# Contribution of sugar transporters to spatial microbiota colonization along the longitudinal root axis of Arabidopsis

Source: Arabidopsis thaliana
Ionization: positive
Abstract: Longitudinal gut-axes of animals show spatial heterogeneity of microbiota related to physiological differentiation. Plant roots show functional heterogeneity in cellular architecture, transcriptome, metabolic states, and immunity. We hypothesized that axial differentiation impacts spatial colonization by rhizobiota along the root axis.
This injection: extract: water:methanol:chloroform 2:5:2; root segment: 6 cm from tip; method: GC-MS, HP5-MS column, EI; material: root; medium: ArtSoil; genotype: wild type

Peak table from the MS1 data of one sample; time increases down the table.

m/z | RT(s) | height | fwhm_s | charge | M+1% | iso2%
214.080 | 1191 | 3.4e3 | 2 | - | - | -
326.970 | 1191 | 2.5e4 | 2 | 1 | 31 | 21
367.161 | 1191 | 2.1e4 | 2 | - | - | -
324.987 | 1191 | 2.0e4 | 2 | - | - | -
296.106 | 1191 | 1.8e4 | 1 | - | - | -
265.025 | 1191 | 1.5e4 | 2 | - | - | -
399.005 | 1191 | 1.5e4 | 2 | 1 | 43 | -
577.122 | 1191 | 1.5e4 | 2 | 1 | 59 | 44
460.953 | 1191 | 1.3e4 | 2 | 1 | 45 | 39
297.102 | 1191 | 1.2e4 | 2 | - | - | -
339.040 | 1191 | 1.1e4 | 2 | - | - | -
475.002 | 1191 | 1.1e4 | 2 | - | - | -
489.055 | 1191 | 1.0e4 | 2 | - | - | -
433.083 | 1191 | 9.5e3 | 2 | 1 | 45 | -
534.971 | 1191 | 9.0e3 | 2 | - | - | -
458.972 | 1191 | 8.8e3 | 2 | - | - | -
284.048 | 1191 | 7.6e3 | 2 | - | - | -
78.035 | 1191 | 7.3e3 | 2 | - | - | -
359.063 | 1191 | 7.0e3 | 1 | - | - | -
651.141 | 1191 | 6.8e3 | 2 | - | - | -
269.101 | 1191 | 6.4e3 | 2 | - | - | -
248.991 | 1191 | 6.2e3 | 2 | - | - | -
476.001 | 1191 | 5.8e3 | 2 | - | - | -
384.965 | 1191 | 5.2e3 | 2 | - | - | -
477.002 | 1191 | 4.6e3 | 1 | - | - | -
487.074 | 1191 | 4.3e3 | 1 | - | - | -
507.099 | 1191 | 4.2e3 | 1 | - | - | -
532.989 | 1191 | 4.2e3 | 2 | - | - | -
653.139 | 1191 | 3.7e3 | 1 | - | - | -
325.988 | 1191 | 7.5e3 | 2 | - | - | -
413.055 | 1191 | 7.5e3 | 2 | - | - | -
490.055 | 1191 | 5.5e3 | 2 | - | - | -
535.971 | 1191 | 5.2e3 | 1 | - | - | -
652.141 | 1191 | 4.9e3 | 2 | - | - | -
473.022 | 1191 | 4.4e3 | 2 | - | - | -
197.063 | 1192 | 1.2e4 | 1 | - | - | -
127.022 | 1192 | 3.0e3 | 1 | - | - | -
232.094 | 1193 | 3.2e3 | 2 | - | - | -
284.123 | 1194 | 2.3e4 | 2 | 1 | 22 | 12
212.084 | 1194 | 4.3e3 | 1 | - | - | -
78.032 | 1197 | 6.0e3 | 7 | - | - | -
117.037 | 1202 | 4.3e3 | 3 | - | - | -
218.104 | 1203 | 3.9e3 | 3 | - | - | -
314.133 | 1203 | 3.0e3 | 2 | - | - | -
411.399 | 1205 | 3.6e3 | 2 | 1 | 36 | -
78.034 | 1207 | 6.3e3 | 7 | - | - | -
218.099 | 1211 | 2.9e3 | 5 | - | - | -
221.083 | 1213 | 8.6e3 | 2 | 1 | 26 | 15
295.101 | 1214 | 3.6e3 | 2 | - | - | -
369.120 | 1214 | 2.9e3 | 2 | 1 | 40 | -
78.036 | 1215 | 6.7e3 | 3 | - | - | -
78.034 | 1216 | 6.4e3 | 7 | - | - | -
327.023 | 1218 | 3.2e3 | 4 | - | - | -
127.024 | 1219 | 2.9e3 | 35 | - | - | -
218.100 | 1220 | 2.9e3 | 6 | - | - | -
399.323 | 1220 | 3.0e3 | 2 | 1 | 39 | 12
399.327 | 1221 | 3.6e3 | 2 | 1 | 33 | 10
218.100 | 1224 | 3.0e3 | 6 | - | - | -
129.070 | 1224 | 2.9e3 | 10 | - | - | -
242.096 | 1224 | 8.5e3 | 2 | - | - | -
314.134 | 1224 | 7.3e3 | 2 | 1 | 24 | -
450.206 | 1224 | 4.0e3 | 2 | - | - | -
243.111 | 1225 | 2.9e3 | 2 | - | - | -
185.116 | 1227 | 1.2e4 | 2 | - | - | -
71.085 | 1227 | 3.2e3 | 2 | - | - | -
229.107 | 1228 | 1.2e4 | 2 | - | - | -
133.045 | 1228 | 9.0e3 | 2 | - | - | -
463.214 | 1228 | 6.2e3 | 2 | - | - | -
306.142 | 1228 | 4.9e3 | 2 | - | - | -
215.091 | 1228 | 3.6e3 | 2 | - | - | -
150.051 | 1228 | 3.1e3 | 2 | - | - | -
565.265 | 1228 | 3.1e3 | 1 | 1 | 53 | 28
373.164 | 1228 | 2.9e3 | 2 | 1 | 35 | 27
103.057 | 1228 | 2.4e4 | 2 | 1 | 12 | -
205.103 | 1228 | 2.3e4 | 2 | - | - | -
149.053 | 1228 | 2.2e4 | 2 | - | - | -
189.075 | 1228 | 1.9e4 | 2 | 1 | 23 | -
155.085 | 1228 | 1.4e4 | 2 | - | - | -
117.037 | 1228 | 1.4e4 | 2 | 1 | 12 | 9
305.140 | 1228 | 1.2e4 | 2 | - | - | -
245.112 | 1228 | 1.1e4 | 2 | 1 | 20 | 25
133.014 | 1228 | 1.1e4 | 2 | - | - | -
131.036 | 1228 | 9.6e3 | 11 | - | - | -
221.084 | 1228 | 9.6e3 | 2 | 1 | 25 | 15
157.068 | 1228 | 9.4e3 | 2 | 1 | 16 | 18
435.186 | 1228 | 9.2e3 | 2 | 1 | 39 | 26
291.129 | 1228 | 9.0e3 | 1 | 1 | 34 | 25
230.112 | 1228 | 7.5e3 | 2 | - | - | -
143.054 | 1228 | 7.4e3 | 2 | 1 | 15 | -
345.136 | 1228 | 7.1e3 | 2 | - | - | -
206.100 | 1228 | 7.1e3 | 2 | - | - | -
463.218 | 1228 | 7.0e3 | 2 | 1 | 46 | 22
203.091 | 1228 | 6.2e3 | 2 | - | - | -
290.152 | 1228 | 6.0e3 | 2 | - | - | -
227.126 | 1228 | 5.9e3 | 2 | - | - | -
241.106 | 1228 | 5.7e3 | 2 | - | - | -
451.214 | 1228 | 5.7e3 | 2 | 1 | 45 | 21
81.033 | 1228 | 5.6e3 | 2 | 1 | 12 | -
259.117 | 1228 | 5.5e3 | 2 | 1 | 27 | -
279.126 | 1228 | 5.5e3 | 1 | - | - | -
365.165 | 1228 | 5.3e3 | 2 | - | - | -
317.141 | 1228 | 5.2e3 | 2 | - | - | -
233.101 | 1228 | 5.2e3 | 2 | - | - | -
89.041 | 1228 | 4.4e3 | 2 | - | - | -
173.062 | 1228 | 3.9e3 | 2 | 1 | 21 | -
109.029 | 1228 | 3.8e3 | 2 | 1 | 13 | 47
327.023 | 1228 | 3.7e3 | 4 | 1 | 29 | -
377.160 | 1228 | 3.5e3 | 2 | 1 | 38 | 45
153.072 | 1228 | 3.5e3 | 2 | - | - | -
183.050 | 1228 | 3.5e3 | 2 | - | - | -
318.147 | 1228 | 3.4e3 | 2 | - | - | -
113.042 | 1228 | 3.3e3 | 2 | - | - | -
263.112 | 1228 | 3.2e3 | 2 | - | - | -
265.109 | 1228 | 3.2e3 | 2 | - | - | -
220.104 | 1228 | 3.1e3 | 2 | - | - | -
373.170 | 1228 | 2.8e3 | 2 | 1 | 35 | 28
69.031 | 1228 | 5.7e3 | 2 | - | - | -
257.101 | 1228 | 5.3e3 | 2 | - | - | -
279.123 | 1228 | 5.1e3 | 2 | - | - | -
231.100 | 1228 | 5.1e3 | 2 | - | - | -
101.041 | 1228 | 3.4e3 | 2 | - | - | -
255.086 | 1228 | 2.9e3 | 2 | 1 | 30 | -
327.030 | 1231 | 3.9e3 | 4 | - | - | -
217.099 | 1233 | 1.6e4 | 4 | 1 | 23 | 11
327.027 | 1233 | 3.3e3 | 2 | - | - | -
117.036 | 1236 | 1.6e4 | 2 | 1 | 12 | 9
425.378 | 1236 | 8.8e3 | 1 | 1 | 33 | 9
129.036 | 1236 | 8.1e3 | 2 | - | - | -
440.402 | 1236 | 3.3e3 | 2 | 1 | 45 | -
319.154 | 1237 | 3.6e3 | 4 | 1 | 32 | 18
399.005 | 1237 | 8.1e3 | 2 | 1 | 39 | -
191.014 | 1237 | 4.2e3 | 1 | - | - | -
413.054 | 1237 | 4.0e3 | 2 | - | - | -
145.085 | 1237 | 3.8e3 | 2 | - | - | -
328.964 | 1237 | 3.5e3 | 2 | - | - | -
248.989 | 1237 | 3.2e3 | 2 | - | - | -
267.000 | 1238 | 2.1e4 | 2 | 1 | 27 | 20
415.034 | 1238 | 2.0e4 | 2 | 1 | 39 | 28
369.119 | 1238 | 2.0e4 | 2 | - | - | -
400.984 | 1238 | 1.9e4 | 2 | 1 | 37 | 27
326.973 | 1238 | 1.5e4 | 1 | - | - | -
324.986 | 1238 | 1.2e4 | 2 | 1 | 35 | -
370.119 | 1238 | 8.2e3 | 2 | - | - | -
279.069 | 1238 | 7.1e3 | 2 | - | - | -
131.034 | 1238 | 7.0e3 | 1 | - | - | -
460.952 | 1238 | 6.8e3 | 2 | 1 | 45 | 34
475.002 | 1238 | 6.2e3 | 2 | 1 | 45 | -
489.055 | 1238 | 5.6e3 | 2 | 1 | 49 | 34
205.052 | 1238 | 5.4e3 | 2 | - | - | -
284.046 | 1238 | 4.9e3 | 2 | - | - | -
534.969 | 1238 | 4.8e3 | 2 | 1 | 45 | 41
458.970 | 1238 | 3.9e3 | 2 | - | - | -
131.066 | 1238 | 3.8e3 | 1 | - | - | -
359.062 | 1238 | 3.7e3 | 2 | - | - | -
205.094 | 1238 | 3.6e3 | 3 | - | - | -
299.067 | 1238 | 3.3e3 | 3 | 1 | 31 | -
265.025 | 1238 | 8.9e3 | 2 | - | - | -
339.037 | 1238 | 6.5e3 | 2 | 1 | 33 | -
577.121 | 1238 | 5.9e3 | 2 | 1 | 59 | 46
433.081 | 1238 | 5.1e3 | 2 | 1 | 27 | 12
225.043 | 1238 | 3.6e3 | 3 | - | - | -
277.131 | 1243 | 2.9e3 | 2 | - | - | -
78.037 | 1243 | 8.0e3 | 28 | - | - | -
205.095 | 1243 | 3.8e3 | 2 | - | - | -
327.021 | 1244 | 3.7e3 | 2 | - | - | -
133.013 | 1245 | 4.1e3 | 3 | - | - | -
327.027 | 1247 | 4.1e3 | 3 | - | - | -
133.019 | 1247 | 3.8e3 | 2 | - | - | -
127.023 | 1249 | 3.1e3 | 84 | - | - | -
327.028 | 1250 | 4.5e3 | 2 | - | - | -
217.094 | 1253 | 2.0e4 | 8 | - | - | -
312.116 | 1253 | 9.3e3 | 1 | 1 | 32 | 12
169.066 | 1253 | 6.1e3 | 2 | 1 | 15 | -
225.051 | 1253 | 3.8e3 | 2 | - | - | -
361.163 | 1254 | 2.3e4 | 2 | 1 | 34 | 18
243.119 | 1254 | 5.0e3 | 2 | 1 | 27 | -
271.113 | 1254 | 4.9e3 | 2 | 1 | 31 | 24
133.013 | 1254 | 4.7e3 | 6 | - | - | -
267.010 | 1254 | 3.0e3 | 1 | - | - | -
133.042 | 1254 | 2.9e3 | 2 | - | - | -
218.101 | 1254 | 4.3e3 | 9 | - | - | -
327.022 | 1256 | 4.3e3 | 2 | - | - | -
169.066 | 1258 | 6.3e3 | 3 | 1 | 21 | -
271.114 | 1258 | 5.3e3 | 2 | 1 | 24 | -
243.118 | 1258 | 4.8e3 | 3 | 1 | 26 | -
133.044 | 1258 | 3.1e3 | 7 | - | - | -
332.159 | 1258 | 2.9e3 | 2 | - | - | -
117.035 | 1258 | 3.6e3 | 8 | - | - | -
450.204 | 1259 | 4.6e3 | 4 | 1 | 48 | 28
327.021 | 1259 | 4.8e3 | 2 | - | - | -
205.092 | 1259 | 9.2e3 | 2 | - | - | -
277.127 | 1259 | 8.0e3 | 2 | - | - | -
327.028 | 1260 | 4.1e3 | 1 | - | - | -
295.099 | 1260 | 3.4e3 | 2 | 1 | 33 | -
221.081 | 1260 | 7.2e3 | 2 | - | - | -
267.004 | 1261 | 3.0e3 | 10 | - | - | -
271.114 | 1264 | 8.2e3 | 2 | 1 | 29 | 18
332.159 | 1264 | 4.4e3 | 2 | - | - | -
331.150 | 1264 | 3.3e3 | 2 | - | - | -
147.173 | 1264 | 3.3e3 | 5 | 1 | 16 | -
